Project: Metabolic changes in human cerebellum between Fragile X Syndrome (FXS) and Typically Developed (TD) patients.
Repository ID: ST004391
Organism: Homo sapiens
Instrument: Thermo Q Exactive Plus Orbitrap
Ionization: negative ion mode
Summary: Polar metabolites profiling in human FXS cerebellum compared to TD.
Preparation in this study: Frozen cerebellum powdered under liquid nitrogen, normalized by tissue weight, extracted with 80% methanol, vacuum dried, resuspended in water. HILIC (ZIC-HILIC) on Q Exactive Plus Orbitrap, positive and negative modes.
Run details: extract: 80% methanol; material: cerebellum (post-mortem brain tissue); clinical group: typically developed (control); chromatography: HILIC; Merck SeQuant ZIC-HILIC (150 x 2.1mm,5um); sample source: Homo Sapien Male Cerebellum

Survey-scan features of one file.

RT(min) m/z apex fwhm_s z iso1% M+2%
11.81 107.035 2.1e5 12 - - -
11.81 148.051 9.0e4 13 - - -
11.81 116.933 2.7e4 12 - - -
11.81 200.173 2.4e4 22 - - -
11.81 140.965 2.3e4 9 - - -
11.83 84.008 1.7e5 9 - - -
11.83 217.854 2.6e4 39 - - -
11.86 132.056 2.0e5 10 - - -
11.86 131.035 1.1e5 6 - - -
11.86 136.051 9.5e4 20 - - -
11.86 150.066 6.1e4 6 - - -
11.86 172.062 4.6e4 6 - - -
11.86 216.089 4.5e4 6 - - -
11.86 74.992 3.8e4 33 - - -
11.86 201.077 2.5e4 6 - - -
11.86 127.050 2.5e4 10 - - -
11.88 116.932 3.0e4 10 - - -
11.91 294.831 2.4e4 38 - - -
11.91 99.044 2.1e4 22 - - -
11.93 91.029 6.6e4 6 - - -
11.93 116.923 3.0e4 6 - - -
11.93 182.854 2.5e4 48 - - -
11.96 111.055 2.8e4 19 - - -
11.96 114.055 2.5e4 30 - - -
11.96 224.916 2.5e4 58 - - -
11.96 182.864 2.3e4 32 - - -
11.96 210.892 2.2e4 23 - - -
11.96 256.862 3.3e4 52 - - -
11.98 131.035 1.2e5 6 - - -
11.98 175.062 7.9e4 17 - - -
11.98 187.062 6.9e4 16 - - -
11.98 152.046 3.9e4 13 - - -
11.98 225.089 2.9e4 5 - - -
11.98 179.056 2.6e4 16 - - -
11.98 166.858 2.5e4 51 - - -
11.98 241.084 2.5e4 3 - - -
11.98 214.898 2.2e4 38 - - -
11.98 229.084 2.1e4 4 - - -
12.00 84.008 1.8e5 19 - - -
12.00 115.039 1.7e5 15 1 9 -
12.00 228.932 3.0e4 16 - - -
12.03 150.066 6.9e4 12 - - -
12.05 145.051 1.8e5 10 - - -
12.05 134.035 1.2e5 16 - - -
12.05 130.040 9.2e4 15 - - -
12.05 118.040 8.0e4 15 - - -
12.05 189.077 7.3e4 15 - - -
12.05 147.067 6.8e4 15 - - -
12.05 162.066 6.3e4 16 - - -
12.05 202.073 6.0e4 10 - - -
12.05 107.024 5.9e4 15 - - -
12.05 108.019 5.4e4 10 - - -
12.05 198.078 5.1e4 15 - - -
12.05 172.062 4.6e4 10 - - -
12.05 93.008 3.5e4 9 - - -
12.05 166.061 3.4e4 16 - - -
12.05 119.024 3.1e4 15 - - -
12.05 72.008 3.0e4 38 - - -
12.05 133.040 2.9e4 9 - - -
12.05 116.932 2.9e4 6 - - -
12.05 164.954 2.8e4 15 - - -
12.05 183.067 2.7e4 12 - - -
12.05 135.030 2.7e4 9 - - -
12.05 123.019 2.5e4 7 - - -
12.05 138.019 2.4e4 28 - - -
12.05 188.057 2.3e4 7 - - -
12.08 121.051 8.4e4 23 - - -
12.08 133.051 8.2e4 15 - - -
12.08 164.046 3.3e4 16 - - -
12.08 182.988 3.2e4 89 - - -
12.10 129.018 3.0e4 17 - - -
12.10 139.050 2.8e4 22 - - -
12.10 340.796 2.4e4 28 - - -
12.12 131.035 1.5e5 4 - - -
12.12 122.035 1.3e5 15 - - -
12.12 91.029 1.2e5 7 - - -
12.12 186.078 8.7e4 16 - - -
12.12 110.035 5.4e4 20 - - -
12.12 136.918 5.4e4 51 - - -
12.12 216.089 4.7e4 9 - - -
12.12 184.062 4.4e4 9 - - -
12.12 146.035 3.7e4 9 - - -
12.12 188.939 2.9e4 26 - - -
12.12 212.094 2.8e4 6 - - -
12.12 130.925 2.7e4 46 - - -
12.12 120.019 2.6e4 7 - - -
12.15 92.928 1.7e5 23 - - -
12.15 194.876 3.1e4 80 - - -
12.15 234.839 3.1e4 76 - - -
12.15 230.851 2.6e4 25 - - -
12.15 237.007 2.5e4 10 - - -
12.15 338.796 2.3e4 33 - - -
12.17 162.959 5.1e4 55 - - -
12.20 240.888 4.9e4 45 - - -
12.20 74.992 3.3e4 16 - - -
12.22 214.908 2.2e4 15 - - -
12.25 131.035 1.1e5 4 - - -
12.25 116.923 2.9e4 9 - - -
12.25 243.100 2.3e4 4 - - -
12.27 101.060 1.3e5 10 - - -
